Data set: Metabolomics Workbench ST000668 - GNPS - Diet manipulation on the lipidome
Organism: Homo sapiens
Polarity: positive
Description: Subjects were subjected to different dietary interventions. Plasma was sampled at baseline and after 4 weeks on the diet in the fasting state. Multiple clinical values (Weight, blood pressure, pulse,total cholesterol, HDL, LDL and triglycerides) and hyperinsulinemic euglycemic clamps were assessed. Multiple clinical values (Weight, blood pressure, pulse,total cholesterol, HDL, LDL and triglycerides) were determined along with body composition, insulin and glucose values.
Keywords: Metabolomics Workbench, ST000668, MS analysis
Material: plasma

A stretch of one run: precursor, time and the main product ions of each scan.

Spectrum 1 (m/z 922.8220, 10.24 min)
strong (>30%): 905.7548 625.5160 623.5007 601.5156
medium (5-30%): 916.8232 887.7526 649.5157 603.5308 599.5009 577.5148 575.5011 339.2883 337.2723 287.2359
weak (<5%): 269.2254

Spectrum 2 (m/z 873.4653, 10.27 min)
strong (>30%): 856.7407 600.5027 599.4992 576.5015 575.4979 574.4877 573.4844
medium (5-30%): 870.9710 855.7393 838.7321 602.5185 601.5164 578.5185 577.5150 263.2361

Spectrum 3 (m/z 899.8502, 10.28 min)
strong (>30%): 882.7547 602.5168 601.5135 600.5021 599.4987
medium (5-30%): 896.8997 877.7197 864.7469 626.5196 604.5336 603.5337 576.5036 263.2361
weak (<5%): 575.5001

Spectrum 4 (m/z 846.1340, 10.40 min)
strong (>30%): 822.7507 577.5168 549.4858 523.4697
medium (5-30%): 551.5007

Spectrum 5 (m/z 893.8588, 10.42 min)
strong (>30%): 886.7809
medium (5-30%): 869.7546 868.8394 601.5139 599.5024 589.5161 587.4984 577.5177 88.1128
weak (<5%): 591.5306

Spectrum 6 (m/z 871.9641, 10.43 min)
strong (>30%): 577.5159 575.5012 551.5015 549.4853
medium (5-30%): 848.7668 603.5319

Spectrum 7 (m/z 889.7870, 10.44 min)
strong (>30%): 601.5148 577.5150 575.4997
medium (5-30%): 889.7911 603.5281
weak (<5%): 265.2510

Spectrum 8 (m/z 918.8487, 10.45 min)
strong (>30%): 614.8943 613.8895
medium (5-30%): 918.8436 612.8839

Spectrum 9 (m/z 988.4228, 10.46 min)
strong (>30%): 988.4279 924.7986
medium (5-30%): 932.8574 932.7663 603.5321 88.1132
weak (<5%): 907.7706 906.7571 651.5342 627.5312 625.5185 623.5009 577.5186

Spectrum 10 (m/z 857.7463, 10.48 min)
strong (>30%): 369.3511
medium (5-30%): 857.7543 688.6006 603.5283 601.5178 575.5022

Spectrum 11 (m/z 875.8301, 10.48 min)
strong (>30%): 858.7578 604.5329 602.5178 601.5137 578.5167 577.5135 576.5018 575.4982
medium (5-30%): 872.9827 840.7481 603.5331 263.2365

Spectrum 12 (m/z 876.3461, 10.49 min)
strong (>30%): 603.5253 602.5195 601.5165 579.5231 578.5190 577.5114 576.5039 575.5013
medium (5-30%): 859.7631 858.7573 605.5389 604.5355

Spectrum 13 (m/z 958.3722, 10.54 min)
strong (>30%): 914.3247 610.8694 609.8639
medium (5-30%): 958.3708 914.8096 613.8913 612.8832 611.8781 603.5317 601.5176 102.1281

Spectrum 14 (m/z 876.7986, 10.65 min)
strong (>30%): 876.7903 603.5276 577.5120
medium (5-30%): 873.9890 859.7683 605.5341 605.1348 604.5598 579.5248 579.2679 579.0805 578.9208 578.5257 575.4982 265.2512
weak (<5%): 605.3258 339.2875

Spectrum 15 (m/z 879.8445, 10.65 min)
strong (>30%): 606.5434 605.5399 603.5303 580.5272 579.5238 578.5211 577.5141
medium (5-30%): 604.5359 575.4974
weak (<5%): 862.7786

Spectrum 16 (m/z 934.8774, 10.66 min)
strong (>30%): 934.8734 920.8588 917.8237 881.7538
medium (5-30%): 102.1279
weak (<5%): 879.8108

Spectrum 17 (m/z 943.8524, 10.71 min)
strong (>30%): 603.5323
medium (5-30%): 943.8386 902.8139 605.5471 601.5171
weak (<5%): 629.5470

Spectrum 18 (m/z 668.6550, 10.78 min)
strong (>30%): 371.3593 370.3559 369.3520

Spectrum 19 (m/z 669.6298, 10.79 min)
strong (>30%): 669.6260 372.3610 371.3584 370.3549
medium (5-30%): 369.3506

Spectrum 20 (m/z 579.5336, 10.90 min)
strong (>30%): 579.5334 429.3716
medium (5-30%): 165.0893
weak (<5%): 253.2507 205.1197 163.1105 149.0948 57.0729

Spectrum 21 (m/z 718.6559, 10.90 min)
strong (>30%): 579.5338
medium (5-30%): 718.6512 429.3718 397.3798 369.3512 165.0908

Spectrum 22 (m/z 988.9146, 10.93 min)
strong (>30%): 988.9226 974.9066 935.8021 930.8463
medium (5-30%): 633.5767 631.5646 102.1279

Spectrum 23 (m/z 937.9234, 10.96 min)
strong (>30%): 871.7733 88.1123
medium (5-30%): 89.1154

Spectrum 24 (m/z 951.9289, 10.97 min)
strong (>30%): 937.8972 936.8939
medium (5-30%): 951.9147 937.8132 936.8075 102.1274
weak (<5%): 871.7692

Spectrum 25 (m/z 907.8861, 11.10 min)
strong (>30%): 634.5842 608.5687 607.5655 606.5537 605.5496
medium (5-30%): 633.5806 578.5215 577.5176

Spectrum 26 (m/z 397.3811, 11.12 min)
strong (>30%): 149.0225
medium (5-30%): 391.2823 371.3575 167.0330
weak (<5%): 279.1559

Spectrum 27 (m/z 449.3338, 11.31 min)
strong (>30%): 391.2841 59.0617
medium (5-30%): 449.3297 445.3595 59.0742

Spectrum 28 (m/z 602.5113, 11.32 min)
strong (>30%): 492.4056 478.3847
medium (5-30%): 391.2851 307.1119 88.1129

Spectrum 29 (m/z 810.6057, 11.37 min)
strong (>30%): 810.5966 784.5812
medium (5-30%): 666.6131 369.3500 184.0725

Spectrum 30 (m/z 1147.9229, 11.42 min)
strong (>30%): 1147.9203
medium (5-30%): 979.8050 960.8911 934.8757 703.5599 701.5446 661.6088 631.4655 468.3556
weak (<5%): 1076.8340 760.5809 758.5673 687.6251 685.5501 663.6241 603.5317 577.5165 575.5008

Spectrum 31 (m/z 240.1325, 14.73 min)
strong (>30%): 240.1340 127.0863
medium (5-30%): 198.9877 198.1274 198.0862 177.0567 149.0231 85.0424
weak (<5%): 153.1030

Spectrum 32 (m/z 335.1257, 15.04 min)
strong (>30%): 335.1251 149.0227
medium (5-30%): 292.9877 209.0765
weak (<5%): 223.0976 205.0830 191.0702
